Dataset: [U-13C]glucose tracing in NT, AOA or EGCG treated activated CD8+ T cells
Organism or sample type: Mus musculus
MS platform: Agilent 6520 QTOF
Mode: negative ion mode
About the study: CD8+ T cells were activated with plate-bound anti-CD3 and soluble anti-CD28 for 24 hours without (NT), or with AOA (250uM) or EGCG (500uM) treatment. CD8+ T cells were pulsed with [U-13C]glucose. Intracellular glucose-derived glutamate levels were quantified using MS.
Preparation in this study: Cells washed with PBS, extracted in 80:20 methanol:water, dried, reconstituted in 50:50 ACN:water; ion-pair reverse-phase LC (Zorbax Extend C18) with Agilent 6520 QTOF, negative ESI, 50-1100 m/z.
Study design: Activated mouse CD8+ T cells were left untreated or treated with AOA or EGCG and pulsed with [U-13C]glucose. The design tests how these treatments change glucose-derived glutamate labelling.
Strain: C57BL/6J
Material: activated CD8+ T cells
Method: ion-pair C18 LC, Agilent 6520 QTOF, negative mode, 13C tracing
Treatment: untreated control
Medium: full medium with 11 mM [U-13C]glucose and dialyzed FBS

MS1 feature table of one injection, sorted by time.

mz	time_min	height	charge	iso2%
328.996	2.91	1.8e3	1	-
133.005	2.91	1.7e3	-	-
367.005	2.91	1.5e3	-	-
260.999	2.91	1.3e3	-	-
339.003	2.91	2.3e3	-	-
285.001	2.91	1.4e3	-	-
345.001	2.91	1.9e3	-	-
220.995	2.91	1.6e3	-	-
397.008	2.91	1.5e3	-	-
449.010	2.91	1.5e3	-	-
445.009	2.91	1.3e3	-	-
103.028	2.92	2.6e3	-	-
358.999	2.92	2.3e3	-	-
234.997	2.92	1.8e3	-	-
159.011	2.92	1.4e3	-	-
252.999	2.92	1.8e3	-	-
223.011	2.93	1.7e3	-	-
267.001	2.93	1.6e3	-	-
453.009	2.93	1.4e3	-	-
271.010	2.93	1.3e3	-	-
278.989	2.93	2.0e3	-	-
223.010	2.93	1.8e3	-	-
283.005	2.93	1.7e3	-	-
465.019	2.93	1.3e3	-	-
451.012	2.94	1.4e3	-	-
249.108	2.94	1.3e3	-	-
469.013	2.94	1.8e3	-	-
299.004	2.95	1.8e3	-	-
419.012	2.95	1.8e3	-	-
349.001	2.95	1.7e3	-	-
201.000	2.95	1.5e3	-	-
363.003	2.95	1.4e3	-	-
449.005	2.95	1.3e3	-	-
319.003	2.95	2.1e3	-	-
383.014	2.95	1.8e3	-	-
453.011	2.95	1.3e3	-	-
397.002	2.95	1.4e3	-	-
347.000	2.95	1.4e3	-	-
255.007	2.95	1.3e3	-	-
271.006	2.95	1.3e3	-	-
459.009	2.95	1.3e3	-	-
285.002	2.96	1.7e3	-	-
247.001	2.96	1.5e3	-	-
301.001	2.96	2.0e3	-	-
327.004	2.96	1.9e3	-	-
305.011	2.96	1.7e3	-	-
413.006	2.96	1.5e3	-	-
447.014	2.97	1.6e3	-	-
283.007	2.97	1.5e3	-	-
415.013	2.97	1.5e3	-	-
246.997	2.97	1.7e3	-	-
311.001	2.97	1.6e3	-	-
224.999	2.98	2.0e3	-	-
301.006	2.98	1.8e3	-	-
230.997	2.98	1.7e3	-	-
441.006	2.98	1.4e3	-	-
377.001	2.98	1.4e3	-	-
385.008	2.98	1.8e3	-	-
274.996	2.98	1.7e3	-	-
313.006	2.98	1.6e3	-	-
212.998	2.98	1.6e3	-	-
331.001	2.99	2.0e3	-	-
387.006	2.99	1.8e3	-	-
379.003	2.99	1.8e3	-	-
335.006	2.99	1.8e3	-	-
411.005	2.99	1.7e3	-	-
431.006	2.99	1.5e3	-	-
403.011	2.99	1.4e3	-	-
413.012	2.99	1.3e3	-	-
231.001	2.99	1.4e3	-	-
278.990	3.00	1.9e3	-	-
218.993	3.00	2.2e3	-	-
287.003	3.00	2.1e3	-	-
317.009	3.00	1.9e3	-	-
349.004	3.00	1.7e3	-	-
292.998	3.00	1.6e3	-	-
249.981	3.00	1.5e3	-	-
429.005	3.00	1.3e3	-	-
457.010	3.00	1.3e3	-	-
393.003	3.00	2.1e3	-	-
417.009	3.00	1.6e3	-	-
343.002	3.01	2.6e3	-	-
295.013	3.01	1.9e3	-	-
220.995	3.01	1.7e3	-	-
345.003	3.01	1.7e3	-	-
349.009	3.01	1.5e3	-	-
303.006	3.01	1.8e3	-	-
363.002	3.01	1.7e3	-	-
397.012	3.01	1.4e3	-	-
427.009	3.01	1.3e3	-	-
238.991	3.02	2.2e3	-	-
423.005	3.02	2.0e3	-	-
433.012	3.02	1.8e3	1	-
267.003	3.02	1.7e3	-	-
313.002	3.02	1.6e3	-	-
425.004	3.02	1.4e3	-	-
247.001	3.02	1.4e3	-	-
463.010	3.02	1.4e3	-	-
325.000	3.02	2.0e3	-	-
365.010	3.02	1.6e3	-	-
473.006	3.02	1.5e3	-	-
279.059	3.02	4.3e3	-	-
328.998	3.02	2.0e3	-	-
159.008	3.02	1.8e3	-	-
475.006	3.03	1.6e3	-	-
413.007	3.03	1.4e3	-	-
369.006	3.03	2.1e3	-	-
437.010	3.03	1.8e3	-	-
449.010	3.03	1.4e3	-	-
274.997	3.04	2.0e3	-	-
381.005	3.04	2.0e3	-	-
264.997	3.04	1.9e3	-	-
161.043	3.04	1.6e3	-	-
118.994	3.04	1.4e3	-	-
283.009	3.04	1.3e3	-	-
234.997	3.04	1.9e3	-	-
421.013	3.04	1.7e3	-	-
223.012	3.05	1.7e3	-	-
315.006	3.05	1.6e3	-	-
207.003	3.05	1.5e3	-	-
483.014	3.05	1.3e3	-	-
285.004	3.05	1.8e3	-	-
399.011	3.05	1.7e3	-	-
260.997	3.05	1.4e3	-	-
271.010	3.05	1.3e3	-	-
180.991	3.06	1.8e3	-	-
415.011	3.06	1.6e3	-	-
299.002	3.06	1.5e3	-	-
255.011	3.06	1.4e3	-	-
343.001	3.06	2.6e3	-	-
351.004	3.06	2.4e3	-	-
407.007	3.06	1.6e3	-	-
347.002	3.06	1.4e3	-	-
481.010	3.06	1.4e3	-	-
133.003	3.06	1.5e3	-	-
435.007	3.07	1.7e3	-	-
246.999	3.07	1.5e3	-	-
268.997	3.07	2.6e3	-	-
405.009	3.07	2.4e3	-	-
335.001	3.07	1.8e3	-	-
262.997	3.07	1.8e3	-	-
451.014	3.07	1.6e3	-	-
397.010	3.07	1.4e3	-	-
385.010	3.08	1.7e3	-	-
150.997	3.08	1.3e3	-	-
114.998	3.08	2.0e3	-	-
379.004	3.08	1.8e3	-	-
228.998	3.08	1.6e3	-	-
252.999	3.08	1.6e3	-	-
467.010	3.08	1.5e3	-	-
413.006	3.08	1.4e3	-	-
419.011	3.08	1.9e3	-	-
389.005	3.08	1.7e3	-	-
457.006	3.08	1.7e3	-	-
192.996	3.08	1.5e3	-	-
381.005	3.09	1.7e3	-	-
212.999	3.09	1.5e3	-	-
247.002	3.09	1.5e3	-	-
499.011	3.09	1.4e3	-	-
267.006	3.09	1.6e3	-	-
313.007	3.09	1.6e3	-	-
255.015	3.09	1.6e3	-	-
307.000	3.10	2.4e3	-	-
281.001	3.10	1.8e3	-	-
228.994	3.10	1.7e3	-	-
237.002	3.10	1.6e3	-	-
357.002	3.10	2.5e3	-	-
295.014	3.10	2.1e3	-	-
419.014	3.10	1.9e3	-	-
383.013	3.10	1.7e3	-	-
401.008	3.11	1.9e3	-	-
378.998	3.11	1.9e3	-	-
246.997	3.11	1.7e3	-	-
463.011	3.11	1.3e3	-	-
485.010	3.11	1.3e3	-	-
395.007	3.11	1.7e3	-	-
207.001	3.11	1.5e3	-	-
371.006	3.12	1.9e3	-	-
168.993	3.12	1.6e3	-	-
353.008	3.12	1.7e3	-	-
236.996	3.12	1.6e3	-	-
313.008	3.12	1.6e3	-	-
133.002	3.12	1.4e3	-	-
273.013	3.13	2.7e3	-	-
220.998	3.13	1.7e3	-	-
431.010	3.13	1.5e3	-	-
397.008	3.13	1.5e3	-	-
295.009	3.13	2.0e3	-	-
317.009	3.13	1.9e3	-	-
407.005	3.13	1.7e3	-	-
465.012	3.13	1.4e3	-	-
264.997	3.13	1.9e3	-	-
367.006	3.13	1.9e3	-	-
267.005	3.13	1.6e3	-	-
453.012	3.13	1.5e3	-	-
489.007	3.13	1.3e3	-	-
223.013	3.14	2.4e3	-	-
415.015	3.14	1.7e3	-	-
292.999	3.14	1.5e3	-	-
315.004	3.14	1.4e3	-	-
